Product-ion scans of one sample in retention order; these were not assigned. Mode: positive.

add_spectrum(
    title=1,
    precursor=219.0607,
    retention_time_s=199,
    ms2=[(140.030, 227), (153.959, 317), (161.013, 172), (179.977, 477), (201.046, 73), (212.937, 94), (219.061, 1000)]
)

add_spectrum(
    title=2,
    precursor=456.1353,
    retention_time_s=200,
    ms2=[(148.072, 86), (151.986, 160), (160.044, 1000), (160.072, 185), (176.071, 750), (177.074, 114), (184.045, 119), (204.068, 173), (217.062, 61), (218.059, 157), (220.048, 103), (228.174, 132), (256.122, 132), (257.049, 82), (258.140, 135), (272.065, 127), (279.083, 330), (295.166, 132), (297.097, 305), (314.028, 148), (320.976, 107), (323.099, 125), (334.859, 73), (335.107, 112), (336.106, 102), (344.181, 130), (366.056, 116), (386.966, 82), (390.385, 41), (421.396, 146), (434.829, 118), (454.107, 73)]
)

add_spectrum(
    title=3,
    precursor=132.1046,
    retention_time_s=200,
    ms2=[(86.100, 272), (113.966, 114), (115.960, 84), (132.104, 1000)]
)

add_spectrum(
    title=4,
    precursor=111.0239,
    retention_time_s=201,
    ms2=[(79.017, 277), (87.008, 363), (88.005, 260), (88.027, 312), (96.010, 312), (97.006, 298), (97.030, 384), (98.008, 397), (98.907, 164), (99.016, 223), (106.021, 411), (109.020, 606), (111.022, 1000)]
)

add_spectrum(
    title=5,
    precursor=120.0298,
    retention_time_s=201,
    ms2=[(91.702, 47), (99.512, 353), (100.512, 295), (108.419, 254), (108.519, 1000), (117.527, 244)]
)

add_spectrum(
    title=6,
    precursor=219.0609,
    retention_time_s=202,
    ms2=[(85.046, 54), (95.052, 374), (104.043, 209), (118.971, 163), (141.014, 369), (155.073, 143), (159.022, 191), (183.935, 146), (194.943, 214), (201.044, 606), (201.934, 80), (214.981, 174), (219.059, 1000)]
)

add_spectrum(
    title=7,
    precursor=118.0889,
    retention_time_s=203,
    ms2=[(76.934, 122), (99.947, 91), (118.086, 1000)]
)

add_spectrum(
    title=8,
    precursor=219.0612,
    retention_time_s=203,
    ms2=[(145.946, 143), (219.060, 1000)]
)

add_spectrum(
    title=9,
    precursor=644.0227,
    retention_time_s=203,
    ms2=[(86.088, 136), (86.102, 169), (159.083, 164), (159.111, 81), (186.075, 119), (189.115, 203), (199.139, 117), (204.093, 112), (253.167, 79), (292.082, 126), (298.140, 121), (313.828, 67), (318.153, 92), (334.270, 30), (403.194, 84), (404.184, 116), (407.963, 35), (425.987, 84), (430.514, 133), (505.267, 89), (525.694, 111), (528.302, 101), (534.911, 44), (543.296, 114), (559.194, 76), (562.059, 52), (568.056, 104), (587.835, 193), (589.724, 243), (595.825, 119), (597.338, 141), (604.620, 69), (606.964, 112), (641.300, 77), (641.594, 114), (644.023, 1000)]
)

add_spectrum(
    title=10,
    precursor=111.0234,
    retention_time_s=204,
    ms2=[(88.024, 992), (90.012, 392), (91.028, 392), (99.014, 1000), (100.017, 392), (100.034, 506), (109.018, 882), (109.037, 482)]
)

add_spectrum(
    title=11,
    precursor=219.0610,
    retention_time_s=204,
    ms2=[(159.023, 969), (173.053, 1000), (176.961, 162)]
)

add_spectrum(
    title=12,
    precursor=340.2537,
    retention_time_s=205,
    ms2=[(121.098, 1000), (138.132, 847), (245.170, 980), (250.999, 592), (311.072, 357), (333.859, 775)]
)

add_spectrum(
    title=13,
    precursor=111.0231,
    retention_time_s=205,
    ms2=[(87.009, 718), (88.023, 807), (98.009, 855), (99.017, 1000)]
)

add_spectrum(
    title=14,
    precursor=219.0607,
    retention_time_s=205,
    ms2=[(135.933, 415), (185.084, 669), (199.034, 534), (199.073, 856), (201.056, 1000), (201.958, 644)]
)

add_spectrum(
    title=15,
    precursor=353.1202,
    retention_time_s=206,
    ms2=[(128.050, 126), (129.037, 106), (136.077, 118), (160.044, 245), (174.059, 323), (177.100, 123), (222.047, 129), (226.084, 190), (229.138, 157), (256.094, 167), (257.095, 19), (259.016, 97), (261.020, 168), (277.840, 106), (300.905, 112), (302.036, 131), (309.131, 1000), (310.098, 70), (310.126, 232), (329.085, 64), (335.090, 100), (337.088, 101), (353.120, 385)]
)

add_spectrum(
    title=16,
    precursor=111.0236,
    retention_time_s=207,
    ms2=[(81.522, 686), (88.008, 571), (97.012, 304), (98.514, 964), (99.513, 492), (99.534, 503), (100.513, 649), (108.521, 739), (109.516, 1000)]
)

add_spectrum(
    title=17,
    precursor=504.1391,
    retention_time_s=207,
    ms2=[(91.053, 85), (136.011, 123), (160.987, 128), (163.030, 75), (177.116, 138), (187.977, 69), (214.027, 154), (216.002, 102), (219.056, 77), (245.129, 140), (258.027, 131), (258.115, 91), (261.167, 80), (270.020, 108), (288.028, 1000), (289.038, 425), (289.975, 118), (290.039, 77), (303.036, 154), (304.049, 237), (305.137, 92), (306.043, 151), (315.067, 75), (340.199, 75), (349.268, 111), (376.075, 125), (383.225, 88), (389.927, 152), (459.147, 77), (468.440, 105), (478.943, 114), (480.288, 128), (484.735, 131), (488.443, 132), (490.270, 111), (502.124, 125)]
)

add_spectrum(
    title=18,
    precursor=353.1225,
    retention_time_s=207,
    ms2=[(114.039, 261), (128.046, 86), (145.085, 270), (160.044, 605), (174.062, 994), (176.066, 234), (178.084, 163), (191.099, 258), (197.065, 406), (217.127, 270), (220.042, 496), (226.079, 211), (237.998, 225), (246.097, 261), (254.073, 249), (257.098, 131), (260.837, 181), (261.020, 466), (271.069, 294), (274.101, 267), (309.131, 1000), (316.267, 169), (317.235, 190), (335.028, 208), (348.827, 205)]
)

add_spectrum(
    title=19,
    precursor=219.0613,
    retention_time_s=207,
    ms2=[(139.114, 576), (141.017, 403), (152.951, 611), (160.021, 486), (176.945, 534), (194.978, 368), (201.048, 1000), (203.130, 104)]
)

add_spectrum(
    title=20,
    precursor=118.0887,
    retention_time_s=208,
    ms2=[(91.053, 184), (118.087, 1000)]
)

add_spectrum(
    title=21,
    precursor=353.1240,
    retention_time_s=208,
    ms2=[(111.080, 199), (146.065, 178), (160.047, 241), (161.041, 233), (171.123, 231), (174.062, 1000), (176.062, 223), (179.063, 156), (179.115, 194), (197.055, 164), (205.129, 114), (219.896, 125), (228.960, 212), (232.097, 196), (239.077, 225), (251.062, 119), (252.868, 125), (257.815, 154), (260.075, 122), (261.024, 191), (263.021, 188), (266.895, 180), (267.120, 180), (271.080, 127), (273.081, 156), (274.100, 164), (276.085, 180), (288.026, 233), (309.122, 676), (311.050, 130), (311.128, 276), (317.190, 111), (328.816, 212), (334.826, 122), (335.102, 218), (349.778, 178)]
)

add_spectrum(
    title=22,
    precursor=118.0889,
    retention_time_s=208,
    ms2=[(118.088, 1000)]
)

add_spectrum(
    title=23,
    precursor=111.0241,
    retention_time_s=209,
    ms2=[(79.019, 1000), (93.955, 468), (97.012, 350), (98.962, 321), (99.015, 405), (99.865, 97), (100.033, 338), (100.872, 118), (107.011, 295)]
)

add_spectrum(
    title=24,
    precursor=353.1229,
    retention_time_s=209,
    ms2=[(114.038, 293), (114.155, 123), (128.055, 377), (143.065, 260), (149.060, 177), (153.079, 290), (160.040, 477), (161.094, 257), (174.059, 630), (177.106, 467), (180.064, 340), (181.073, 240), (202.105, 360), (217.060, 80), (257.095, 240), (261.024, 874), (272.142, 150), (273.084, 170), (273.103, 233), (274.097, 170), (295.067, 227), (301.117, 360), (309.126, 1000), (310.139, 237), (321.114, 180), (325.810, 173), (334.120, 303), (335.109, 350), (335.148, 180), (336.114, 113), (351.177, 167)]
)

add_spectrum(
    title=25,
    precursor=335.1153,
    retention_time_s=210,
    ms2=[(88.001, 373), (91.059, 488), (145.088, 550), (148.078, 359), (184.096, 292), (233.947, 292), (236.023, 368), (236.988, 196), (245.156, 1000), (289.102, 483), (293.134, 201), (299.984, 435), (306.870, 469), (310.844, 230), (310.864, 244), (317.020, 86), (323.900, 201)]
)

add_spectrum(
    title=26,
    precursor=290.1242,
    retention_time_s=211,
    ms2=[(94.063, 141), (97.098, 48), (125.063, 118), (160.036, 91), (171.973, 169), (179.110, 118), (191.884, 121), (197.060, 1000), (198.065, 401), (199.053, 136), (255.082, 139), (256.089, 104), (265.077, 118), (270.097, 117), (271.861, 150)]
)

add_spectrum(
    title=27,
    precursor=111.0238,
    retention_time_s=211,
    ms2=[(96.012, 744), (97.012, 1000), (97.936, 341), (98.997, 310), (109.018, 775)]
)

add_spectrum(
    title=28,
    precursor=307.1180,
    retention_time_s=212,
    ms2=[(91.056, 156), (94.949, 36), (102.062, 202), (111.095, 128), (126.039, 323), (128.057, 178), (155.083, 104), (172.042, 940), (172.162, 68), (173.042, 224), (187.095, 148), (189.071, 1000), (190.074, 154), (191.068, 134), (193.005, 116), (209.023, 102), (218.881, 128), (220.055, 305), (238.868, 148), (261.106, 116), (263.121, 180), (272.077, 160), (272.970, 164), (273.068, 108), (284.883, 82), (285.045, 86), (289.110, 254), (289.853, 28), (305.138, 162)]
)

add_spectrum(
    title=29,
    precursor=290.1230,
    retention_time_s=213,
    ms2=[(94.070, 172), (120.019, 73), (142.957, 61), (151.980, 170), (169.956, 146), (175.154, 113), (184.868, 164), (197.063, 144), (198.857, 36), (205.977, 142), (215.104, 166), (228.099, 109), (229.138, 144), (246.147, 124), (248.868, 89), (251.152, 95), (254.099, 115), (255.078, 105), (288.218, 1000)]
)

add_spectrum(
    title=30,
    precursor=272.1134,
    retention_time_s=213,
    ms2=[(125.095, 374), (202.081, 332), (230.897, 248), (248.061, 271), (252.968, 68), (253.164, 152), (253.962, 213), (254.166, 129), (255.071, 161), (255.198, 203), (257.079, 232), (270.090, 368), (272.112, 1000)]
)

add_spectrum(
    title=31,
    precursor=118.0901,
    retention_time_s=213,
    ms2=[(115.969, 101), (118.088, 1000)]
)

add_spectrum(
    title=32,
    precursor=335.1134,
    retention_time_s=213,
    ms2=[(116.965, 284), (116.990, 278), (118.937, 176), (150.142, 273), (153.093, 358), (159.088, 455), (160.038, 1000), (193.005, 449), (213.891, 404), (218.030, 404), (234.900, 392), (243.156, 85), (261.000, 278), (272.259, 648), (273.850, 591), (289.103, 568), (289.694, 119)]
)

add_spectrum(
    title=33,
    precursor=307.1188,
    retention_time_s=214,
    ms2=[(91.054, 104), (100.026, 28), (111.090, 86), (114.040, 238), (115.044, 94), (126.036, 76), (128.053, 177), (143.066, 77), (145.074, 51), (154.034, 78), (155.032, 76), (171.052, 47), (172.043, 694), (172.074, 55), (178.098, 115), (183.137, 47), (187.093, 232), (189.070, 1000), (198.935, 61), (220.051, 32), (236.036, 68), (254.871, 70), (261.109, 52), (263.123, 106), (284.177, 74), (289.100, 56)]
)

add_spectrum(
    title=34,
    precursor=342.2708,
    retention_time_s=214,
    ms2=[(187.025, 670), (187.978, 670), (202.110, 509), (207.867, 575), (253.725, 179), (255.071, 528), (267.113, 528), (282.991, 585), (295.028, 651), (299.171, 509), (335.889, 1000), (340.258, 368)]
)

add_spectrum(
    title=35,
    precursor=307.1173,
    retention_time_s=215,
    ms2=[(92.059, 259), (114.040, 446), (114.062, 35), (128.056, 312), (129.052, 100), (137.061, 77), (145.086, 266), (148.990, 115), (172.045, 846), (173.051, 29), (181.070, 138), (183.075, 111), (187.087, 216), (188.089, 79), (189.070, 1000), (189.102, 30), (190.074, 123), (193.917, 41), (198.968, 65), (200.861, 111), (222.996, 126), (224.887, 97), (226.883, 101), (230.140, 126), (244.002, 83), (246.010, 33), (251.166, 144), (253.106, 132), (263.120, 216), (264.119, 101), (277.837, 38), (284.874, 111), (289.090, 74), (289.107, 91), (305.025, 64), (305.082, 23)]
)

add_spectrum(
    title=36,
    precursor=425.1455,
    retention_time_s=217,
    ms2=[(114.036, 79), (131.046, 96), (148.062, 89), (159.093, 101), (160.043, 1000), (161.047, 67), (164.938, 39), (202.037, 24), (203.080, 117), (216.087, 103), (217.067, 361), (220.038, 320), (239.018, 72), (253.014, 81), (257.109, 44), (264.788, 79), (266.100, 67), (266.131, 77), (278.842, 106), (278.959, 46), (290.063, 82), (302.815, 116), (303.907, 52), (305.018, 109), (307.026, 56), (307.087, 30), (316.908, 91), (324.066, 71), (332.152, 115), (335.113, 341), (336.104, 129), (337.121, 57), (346.120, 99), (385.826, 72), (405.205, 101), (407.131, 65)]
)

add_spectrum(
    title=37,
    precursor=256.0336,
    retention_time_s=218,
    ms2=[(113.963, 305), (116.966, 195), (128.952, 385), (148.980, 408), (159.969, 396), (165.962, 345), (175.031, 621), (181.059, 483), (182.070, 489), (200.860, 385), (201.139, 431), (202.959, 305), (213.923, 310), (215.080, 368), (225.025, 379), (230.905, 345), (233.896, 293), (234.925, 448), (236.023, 552), (236.890, 247), (244.084, 1000), (245.009, 621), (245.035, 374), (245.100, 310), (251.920, 391), (254.026, 460)]
)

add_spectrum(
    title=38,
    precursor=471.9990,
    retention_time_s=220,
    ms2=[(75.881, 437), (181.113, 280), (216.122, 268), (233.090, 222), (239.084, 314), (246.106, 383), (255.081, 337), (261.028, 498), (270.989, 260), (273.092, 299), (293.989, 353), (296.130, 437), (298.997, 333), (311.025, 368), (316.018, 268), (328.982, 230), (334.033, 421), (341.019, 360), (345.008, 264), (345.987, 245), (355.061, 556), (360.016, 517), (369.038, 253), (374.021, 249), (375.030, 253), (377.031, 283), (392.037, 571), (393.026, 471), (407.184, 391), (421.684, 276), (443.983, 341), (451.970, 230), (454.977, 306), (455.999, 283), (469.995, 364), (472.000, 1000)]
)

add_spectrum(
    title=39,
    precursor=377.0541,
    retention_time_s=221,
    ms2=[(100.077, 494), (116.028, 565), (120.081, 286), (153.998, 375), (160.042, 649), (176.075, 1000), (192.029, 428), (201.022, 280), (237.002, 405), (252.019, 179), (278.029, 589), (278.757, 155), (297.079, 345), (299.070, 101), (305.789, 476), (313.014, 304), (315.102, 280), (320.089, 327), (356.756, 101), (357.083, 292), (366.076, 375)]
)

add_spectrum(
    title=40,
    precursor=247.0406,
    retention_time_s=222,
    ms2=[(91.057, 512), (99.044, 275), (135.992, 417), (148.072, 95), (154.009, 417), (156.979, 521), (158.996, 649), (159.092, 332), (181.122, 313), (183.018, 1000), (183.042, 275), (196.038, 649), (205.029, 242), (210.037, 104), (211.133, 246), (215.031, 355), (217.986, 246), (220.929, 355), (221.948, 161), (223.029, 104), (229.168, 299), (233.028, 365), (237.953, 318), (238.240, 360), (240.042, 351), (243.078, 313), (244.072, 171), (244.996, 270), (245.042, 625)]
)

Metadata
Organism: Homo sapiens
MS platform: maXis
Study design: Cultures of human cells and their media were analysed by LC-MS on a maXis instrument.
Preparation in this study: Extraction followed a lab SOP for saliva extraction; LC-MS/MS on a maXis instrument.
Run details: method: maXis; material: cell culture
Dataset: Human cell cultures
Accession: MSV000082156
